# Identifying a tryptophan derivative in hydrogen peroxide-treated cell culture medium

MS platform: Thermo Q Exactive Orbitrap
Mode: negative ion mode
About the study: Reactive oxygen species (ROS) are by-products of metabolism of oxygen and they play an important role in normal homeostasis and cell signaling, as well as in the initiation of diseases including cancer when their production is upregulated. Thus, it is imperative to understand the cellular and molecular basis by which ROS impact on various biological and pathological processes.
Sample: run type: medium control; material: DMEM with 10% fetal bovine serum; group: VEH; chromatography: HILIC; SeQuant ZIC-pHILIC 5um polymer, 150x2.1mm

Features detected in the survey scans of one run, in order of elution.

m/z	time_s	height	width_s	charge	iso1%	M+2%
185.0825	604	2.8e4	16	-	-	-
211.0732	604	2.5e4	37	-	-	-
122.0349	605	1.7e5	12	-	-	-
195.8102	605	6.9e4	15	-	-	-
118.9506	605	3.8e4	20	-	-	-
160.0621	605	3.1e4	11	-	-	-
172.0275	605	2.4e4	10	-	-	-
123.0665	605	2.3e4	10	-	-	-
119.0351	605	2.2e4	17	-	-	-
107.0553	605	1.9e4	25	-	-	-
174.8264	607	1.8e5	17	-	-	-
134.8936	607	1.4e5	22	-	-	-
74.9608	607	1.1e5	19	-	-	-
364.8896	607	1.1e5	18	1	24	55
197.8073	607	9.5e4	16	-	-	-
268.9014	607	7.4e4	14	-	-	-
182.9293	607	6.0e4	7	-	-	-
199.8044	607	4.9e4	15	-	-	-
136.8906	607	4.3e4	20	-	-	-
270.8984	607	3.7e4	14	-	-	-
117.0195	607	3.6e4	17	-	-	-
119.9459	607	3.4e4	15	-	-	-
250.0930	607	3.0e4	11	-	-	-
228.0887	607	2.8e4	22	-	-	-
184.9265	607	2.8e4	8	-	-	-
176.0570	607	2.3e4	18	-	-	-
290.0884	607	2.3e4	13	-	-	-
287.9116	608	1.9e5	16	1	12	43
212.9279	608	1.3e5	16	-	-	-
157.0511	608	1.3e5	16	-	-	-
159.9044	608	7.3e4	10	-	-	-
230.9037	608	6.9e4	8	-	-	-
268.8009	608	6.6e4	13	-	-	-
270.7981	608	5.3e4	10	-	-	-
266.8039	608	4.5e4	13	-	-	-
290.9059	608	4.3e4	15	-	-	-
173.0461	608	3.1e4	14	-	-	-
254.8819	608	3.0e4	12	-	-	-
212.0936	608	3.0e4	17	-	-	-
252.8840	608	2.8e4	10	-	-	-
201.0887	608	2.7e4	8	-	-	-
179.0567	608	2.2e4	5	-	-	-
326.0649	608	2.2e4	6	-	-	-
268.8778	608	1.9e4	6	-	-	-
132.9532	610	1.2e5	15	-	-	-
152.8827	610	1.1e5	15	-	-	-
150.8857	610	9.6e4	15	-	-	-
233.9239	610	6.1e4	17	-	-	-
161.0461	610	5.1e4	16	-	-	-
363.0232	610	4.4e4	9	-	-	-
234.9211	610	4.4e4	20	-	-	-
414.8761	610	4.1e4	14	-	-	-
135.0302	610	2.7e4	20	-	-	-
96.9590	610	2.5e4	60	-	-	-
208.8789	611	5.6e4	16	-	-	-
76.9578	611	3.9e4	19	-	-	-
260.9178	611	2.9e4	21	-	-	-
316.9022	611	2.9e4	21	-	-	-
396.8655	611	2.7e4	13	-	-	-
96.9211	613	1.8e5	29	-	-	-
311.9121	613	1.6e5	22	-	-	-
406.9026	613	7.5e4	13	1	17	-
257.9246	613	7.2e4	21	-	-	-
245.0431	613	6.1e4	21	-	-	-
191.0666	613	5.8e4	11	-	-	-
315.9050	613	5.1e4	21	-	-	-
204.8248	613	5.0e4	15	-	-	-
293.1370	613	4.9e4	10	-	-	-
284.0492	613	4.8e4	11	-	-	-
277.9312	613	4.1e4	21	-	-	-
210.8418	613	4.1e4	15	-	-	-
202.8276	613	3.9e4	14	-	-	-
208.8448	613	3.9e4	13	-	-	-
440.8725	613	3.7e4	16	-	-	-
138.8745	613	3.6e4	10	-	-	-
206.8219	613	3.4e4	11	-	-	-
154.8798	613	3.3e4	15	-	-	-
262.7839	613	3.1e4	11	-	-	-
175.0715	613	3.0e4	11	-	-	-
331.5553	613	3.0e4	13	-	-	-
264.7810	613	2.9e4	11	-	-	-
188.8471	613	2.5e4	7	-	-	-
92.9106	613	2.5e4	26	-	-	-
260.7868	613	2.2e4	13	-	-	-
212.8388	613	2.2e4	11	-	-	-
389.8897	613	2.0e4	19	-	-	-
390.8861	614	8.2e4	17	1	34	50
134.8825	614	7.2e4	21	-	-	-
248.0540	614	6.3e4	33	-	-	-
344.0755	614	4.0e4	11	-	-	-
159.0669	614	3.9e4	6	-	-	-
334.9129	614	3.8e4	22	-	-	-
196.0642	614	3.5e4	30	-	-	-
136.8764	614	3.3e4	13	-	-	-
202.9280	614	2.7e4	22	-	-	-
439.8765	614	2.5e4	9	-	-	-
247.0401	614	1.9e4	21	-	-	-
145.0510	615	8.2e4	7	-	-	-
98.9832	615	7.1e4	22	-	-	-
157.0511	615	3.2e4	13	-	-	-
